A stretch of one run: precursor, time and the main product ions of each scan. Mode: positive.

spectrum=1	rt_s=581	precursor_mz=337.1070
MZ,Int.
132.9867,0.23
190.9036,0.09
234.1844,0.12
335.1702,0.30
337.1053,1.00

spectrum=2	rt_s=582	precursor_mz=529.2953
MZ,Int.
142.9395,1.00
144.9390,0.28
160.9443,0.16
216.9824,0.17
226.9516,0.22
231.0660,0.15
304.9822,0.13
363.1780,0.11
389.3066,0.15
416.8836,0.13
417.3845,0.15
482.3467,0.08
511.2864,0.92
512.2894,0.59
512.3289,0.09
513.2720,0.22
524.7682,0.12
527.4035,0.15

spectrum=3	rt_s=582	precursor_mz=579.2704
MZ,Int.
101.0698,0.10
128.1030,0.13
135.1192,0.10
142.9464,0.14
157.1018,0.08
164.9202,1.00
166.9245,0.13
182.9372,0.10
210.9246,0.48
212.9164,0.14
241.1457,0.09
313.3141,0.08
372.2389,0.11
428.2372,0.07
442.1905,0.13
511.2735,0.08
540.4170,0.08
579.2670,0.17

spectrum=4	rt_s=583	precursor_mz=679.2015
MZ,Int.
142.9381,1.00
181.1030,0.19
264.8463,0.62
297.8796,0.18
310.8472,0.20
329.2494,0.23
439.2016,0.20
443.9015,0.27
486.2148,0.19
495.2757,0.22
510.9128,0.19
511.2794,0.25
529.3007,0.22
542.4377,0.18
552.3234,0.19
607.4340,0.19
676.2670,0.26
677.2777,0.20

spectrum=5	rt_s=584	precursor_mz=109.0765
MZ,Int.
109.0737,1.00

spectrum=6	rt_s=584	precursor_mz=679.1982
MZ,Int.
109.1000,0.17
142.9391,1.00
169.0471,0.22
214.1541,0.24
215.0301,0.22
264.8440,0.32
278.2844,0.18
286.2830,0.18
310.8440,0.28
495.2563,0.18
511.2795,0.33
513.2753,0.19
575.3361,0.18
607.3928,0.27
663.4501,0.72
676.8799,0.26
677.0622,0.18
677.4565,0.39

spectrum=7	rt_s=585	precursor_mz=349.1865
MZ,Int.
165.1613,0.10
191.8998,0.04
233.9708,0.04
329.3214,0.07
346.8849,0.03
347.1884,0.05
349.1828,1.00

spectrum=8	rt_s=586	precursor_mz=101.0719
MZ,Int.
100.0765,0.05
100.1139,0.11
101.0718,1.00

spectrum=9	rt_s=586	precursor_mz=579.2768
MZ,Int.
107.0847,0.06
136.1637,0.05
145.1102,0.07
164.9218,1.00
166.9136,0.05
182.9238,0.04
197.1910,0.03
210.9290,0.12
259.9593,0.03
283.2741,0.04
296.2888,0.04
369.3420,0.04
393.3401,0.02
463.2615,0.03
511.3030,0.04
512.2799,0.04
563.4818,0.03
579.2770,0.08

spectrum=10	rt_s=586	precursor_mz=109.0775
MZ,Int.
91.9702,0.11
109.0760,1.00

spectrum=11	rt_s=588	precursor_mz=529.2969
MZ,Int.
90.9790,0.07
107.9669,0.08
142.9390,1.00
143.9383,0.05
158.9258,0.10
160.9506,0.17
188.9008,0.04
296.8654,0.07
305.1078,0.05
359.9930,0.05
509.3875,0.06
511.2888,0.63
512.2850,0.38
514.2920,0.05
521.3283,0.05
527.3892,0.08
527.4297,0.07
529.3027,0.10

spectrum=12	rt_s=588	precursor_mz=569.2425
MZ,Int.
110.1091,0.07
142.9357,0.08
164.9216,1.00
200.8979,0.58
202.8917,0.10
218.9059,0.07
253.9283,0.08
265.8907,0.07
298.0246,0.07
310.3114,0.08
311.2881,0.07
400.1651,0.07
496.9387,0.10
500.9958,0.09
527.9749,0.12
528.9932,0.09
554.9561,0.06
567.4932,0.08

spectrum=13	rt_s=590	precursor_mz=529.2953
MZ,Int.
90.9814,0.12
142.9390,1.00
158.9727,0.15
160.9517,0.17
190.9049,0.08
226.9494,0.16
265.9799,0.08
323.9916,0.06
337.1137,0.07
362.9275,0.07
412.4099,0.07
444.7260,0.09
511.2838,0.72
512.2831,0.23
513.2867,0.05
527.2582,0.09
527.3908,0.19
529.2945,0.19

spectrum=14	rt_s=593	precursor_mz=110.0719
MZ,Int.
109.0758,1.00
110.0291,0.08
110.0703,0.61
110.0934,0.13

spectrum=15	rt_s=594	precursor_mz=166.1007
MZ,Int.
124.0733,0.18
124.0868,0.30
125.0664,0.17
148.1372,0.21
166.0994,1.00

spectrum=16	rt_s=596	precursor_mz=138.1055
MZ,Int.
80.9469,0.10
121.0779,0.20
138.1046,1.00

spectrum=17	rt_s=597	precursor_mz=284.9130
MZ,Int.
80.9489,1.00
102.0763,0.77
216.9256,0.93
222.9103,0.32
226.1927,0.33
229.1091,0.48
240.9156,0.47
243.1159,0.45
244.1893,0.51
283.2870,0.59

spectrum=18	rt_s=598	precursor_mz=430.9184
MZ,Int.
158.9606,0.09
159.9655,0.10
206.9210,0.14
226.9511,1.00
228.8449,0.10
228.9422,0.12
282.9080,0.10
293.9074,0.09
294.9482,0.04
338.8669,0.07
362.9343,0.08
391.7682,0.07
392.8741,0.06
400.8315,0.07
414.0081,0.13
428.8428,0.09
429.3307,0.09

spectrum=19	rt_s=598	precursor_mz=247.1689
MZ,Int.
124.0879,1.00
148.0844,0.11
154.0971,0.07
165.1145,0.09
169.0465,0.13
179.9832,0.18
188.0795,0.11
189.1185,0.09
204.1118,0.08
206.1354,0.12
209.9234,0.10
214.8876,0.04
222.9370,0.11
242.9154,0.09
243.9542,0.12
247.1651,0.51

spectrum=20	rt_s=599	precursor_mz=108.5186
MZ,Int.
77.9965,0.09
79.0157,0.25
86.0074,0.14
87.0056,0.57
88.0236,0.34
89.9620,0.53
90.0087,0.10
90.9471,0.30
91.0283,0.12
95.0120,0.12
96.0082,0.34
97.0074,0.09
97.0311,0.25
98.0128,1.00
100.0370,0.12
107.0174,0.13

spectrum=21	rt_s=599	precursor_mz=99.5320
MZ,Int.
77.9960,0.21
79.0162,0.19
79.9634,0.10
82.0223,0.24
84.9449,0.10
84.9799,0.15
87.0015,0.35
89.0030,0.22
89.0247,0.18
90.9436,0.13
94.0012,0.22
97.0092,0.94
97.0284,1.00

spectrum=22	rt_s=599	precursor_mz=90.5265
MZ,Int.
79.0178,0.41
79.0429,0.10
88.0233,1.00

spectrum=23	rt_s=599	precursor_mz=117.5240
MZ,Int.
101.0268,1.00
114.9583,0.90

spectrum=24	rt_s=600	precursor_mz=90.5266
MZ,Int.
79.0161,0.04
79.5187,0.12
80.8232,0.06
81.0327,0.09
88.0230,1.00

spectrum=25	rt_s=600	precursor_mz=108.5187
MZ,Int.
82.9938,0.24
87.0039,0.64
88.0033,0.22
88.0240,0.46
89.9615,0.22
90.9476,1.00
90.9683,0.21
96.0088,0.46
97.0277,0.18
98.0130,0.84
98.8689,0.06
100.0151,0.21

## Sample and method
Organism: Homo sapiens
Instrument: maXis
Method: C18 reverse phase, ESI positive, maXis
Extract: ethanol-water 1:1
Clinical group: healthy
Material: facial skin swab
Dataset: Shiseido skin samples
Keywords: skin, beauty products
